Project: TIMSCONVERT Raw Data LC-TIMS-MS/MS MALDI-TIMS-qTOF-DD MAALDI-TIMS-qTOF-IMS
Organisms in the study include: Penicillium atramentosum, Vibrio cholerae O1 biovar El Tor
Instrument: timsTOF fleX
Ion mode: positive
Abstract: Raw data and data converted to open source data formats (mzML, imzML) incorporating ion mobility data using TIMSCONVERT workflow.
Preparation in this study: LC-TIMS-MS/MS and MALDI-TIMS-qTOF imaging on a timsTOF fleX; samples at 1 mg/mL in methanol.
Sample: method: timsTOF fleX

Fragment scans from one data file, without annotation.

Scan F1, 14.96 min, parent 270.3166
#m/z	intensidade
186.2216	1
186.2238	1
186.2259	1
270.3165	16
270.3191	100

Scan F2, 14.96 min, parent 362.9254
#m/z	intensidade
119.0089	89
158.9674	28
227.0346	84
235.0353	15
256.9547	100
295.0192	68
295.9673	37
316.9725	75
361.1822	91

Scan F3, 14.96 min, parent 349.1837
#m/z	intensidade
126.9785	6
197.9797	7
207.0077	5
281.0023	8
282.9633	3
317.1245	9
349.1835	100
349.1864	89

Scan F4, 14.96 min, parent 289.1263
#m/z	intensidade
249.1645	6
289.1237	28
289.1264	43
289.1291	100

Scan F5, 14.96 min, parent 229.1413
#m/z	intensidade
229.1444	100
229.1468	67

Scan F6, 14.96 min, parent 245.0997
#m/z	intensidade
184.9794	14
245.1028	100

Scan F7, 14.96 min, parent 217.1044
#m/z	intensidade
217.1046	15
217.1069	100
217.1093	34

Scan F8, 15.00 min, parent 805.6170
#m/z	intensidade
128.1440	26
130.1626	32
144.1058	16
144.1400	20
146.1256	15
207.1328	17
265.1066	13
337.1292	19
405.2461	15
450.3384	20
481.3999	9
564.3770	8
581.3400	17
676.4989	3
737.6067	20
803.4962	15
803.6261	26
803.6351	23
803.6485	12
803.7381	7
805.6074	42
805.6208	100

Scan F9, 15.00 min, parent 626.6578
#m/z	intensidade
626.6666	100
626.7021	10

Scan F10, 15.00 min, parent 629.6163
#m/z	intensidade
242.2488	5
321.3484	5
627.6124	5
629.6172	100

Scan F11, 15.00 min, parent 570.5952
#m/z	intensidade
240.2484	2
568.6309	11
570.5959	100
570.6034	63

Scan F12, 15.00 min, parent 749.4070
#m/z	intensidade
111.0426	8
552.5799	2
553.2413	5
609.3386	11
611.2788	12
611.3374	10
651.4614	12
679.4615	9
683.0706	6
691.4388	4
705.1984	8
747.3295	8
747.3467	12
747.4504	6
747.4720	10
749.3959	15
749.4002	24
749.4045	32
749.4088	100
749.4131	44
749.4175	52

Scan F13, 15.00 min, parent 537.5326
#m/z	intensidade
109.1012	11
281.2912	13
281.2991	17
282.2806	8
282.2859	7
282.2992	6
282.9820	1
283.2878	6
299.3097	11
299.3179	8
300.3139	7
392.3740	6
492.5308	6
537.5388	100

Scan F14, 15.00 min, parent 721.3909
#m/z	intensidade
106.9528	12
467.1629	1
516.2581	6
634.0899	5
652.3612	7
653.2979	3
677.3705	5
717.0102	6
721.3922	100

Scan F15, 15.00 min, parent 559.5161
#m/z	intensidade
102.1301	3
200.2407	2
251.1641	2
559.5146	14
559.5183	100
559.5221	33

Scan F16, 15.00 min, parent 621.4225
#m/z	intensidade
121.0640	18
133.1070	12
171.1054	9
321.2464	8
545.3452	8
603.4081	10
604.4140	12
619.4403	25
619.4915	18
621.4163	100

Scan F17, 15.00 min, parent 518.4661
#m/z	intensidade
96.0818	13
98.0842	9
124.1154	12
125.1086	9
198.1487	16
198.1509	12
211.1779	13
211.1802	11
308.2970	3
460.3059	11
518.4615	24
518.4651	63
518.4687	100
518.4723	44

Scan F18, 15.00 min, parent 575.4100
#m/z	intensidade
121.0675	9
123.0824	11
168.1110	7
177.1168	10
233.1928	9
245.1053	9
265.1632	9
277.2191	10
277.2244	2
417.2180	4
425.2158	8
441.1138	9
442.1100	7
444.3157	9
507.1357	11
507.1429	5
519.3759	8
559.3763	6
559.3801	11
559.3838	23
559.3912	16
560.3896	10
560.3934	4
573.2110	2
573.3737	11
573.3775	4
573.3964	13
573.4343	8
573.4683	5
575.4037	40
575.4075	18
575.4113	64
575.4151	100

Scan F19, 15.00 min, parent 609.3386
#m/z	intensidade
131.0693	1
609.3386	17
609.3424	100
609.3463	30

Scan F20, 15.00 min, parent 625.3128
#m/z	intensidade
187.0787	2
277.2034	4
611.3569	2
623.3204	2
623.4151	4
625.3144	100

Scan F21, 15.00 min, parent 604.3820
#m/z	intensidade
101.0581	24
121.0658	38
133.0870	25
163.0761	48
163.0782	53
163.0802	16
164.0847	17
177.1273	16
177.1294	98
177.1315	48
177.1336	27
178.1340	32
207.1009	38
207.1055	16
208.1073	15
219.1398	20
219.1444	17
220.1421	22
263.1624	18
263.1650	19
263.1676	68
263.1727	34
263.1753	26
264.1657	16
313.1662	18
475.2343	100
475.2377	19
531.2919	36
532.2977	38
587.3564	29
589.3535	17
602.4071	17
604.3751	20
604.3829	68
604.3868	74
604.3907	88

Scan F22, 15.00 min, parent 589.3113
#m/z	intensidade
135.0062	36
142.0681	29
153.0932	20
189.0573	16
199.1354	21
205.1498	11
316.1515	15
333.2697	12
521.3008	18
543.2916	14
583.3611	4
589.3036	31
589.3074	48
589.3113	80
589.3151	100
589.3189	29

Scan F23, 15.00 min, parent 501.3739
#m/z	intensidade
101.0708	40
102.0934	18
102.1029	37
102.1269	79
102.1317	97
130.1626	33
291.2315	25
360.2188	26
415.1161	32
485.3467	27
501.3764	100

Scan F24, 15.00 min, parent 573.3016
#m/z	intensidade
131.0313	35
209.1207	16
337.1698	13
369.0875	22
375.2118	32
421.2334	11
503.2819	22
557.4009	14
571.2793	26
573.2980	46
573.3018	100
573.3056	25
573.3094	38

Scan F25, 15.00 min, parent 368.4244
#m/z	intensidade
350.9812	6
368.4229	39
368.4259	70
368.4290	100

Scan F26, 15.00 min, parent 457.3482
#m/z	intensidade
102.0902	24
115.0786	30
130.1608	39
186.1914	20
373.1241	24
388.1471	15
389.1159	13
395.3093	21
399.2528	13
399.2591	17
441.3229	15
457.3474	35
457.3542	100

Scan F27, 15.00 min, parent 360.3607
#m/z	intensidade
103.0536	1
119.0882	12
120.0923	5
268.3041	7
360.3658	100

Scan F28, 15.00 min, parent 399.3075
#m/z	intensidade
96.0911	7
165.0943	6
192.1027	3
209.1184	9
271.1564	10
359.3076	4
383.2807	5
399.3097	100

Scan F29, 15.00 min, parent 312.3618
#m/z	intensidade
155.1433	9
312.3585	24
312.3613	27
312.3641	100

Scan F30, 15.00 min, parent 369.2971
#m/z	intensidade
107.0476	11
133.0888	10
301.2128	12
324.2955	8
351.3217	6
369.2970	41
369.3000	100
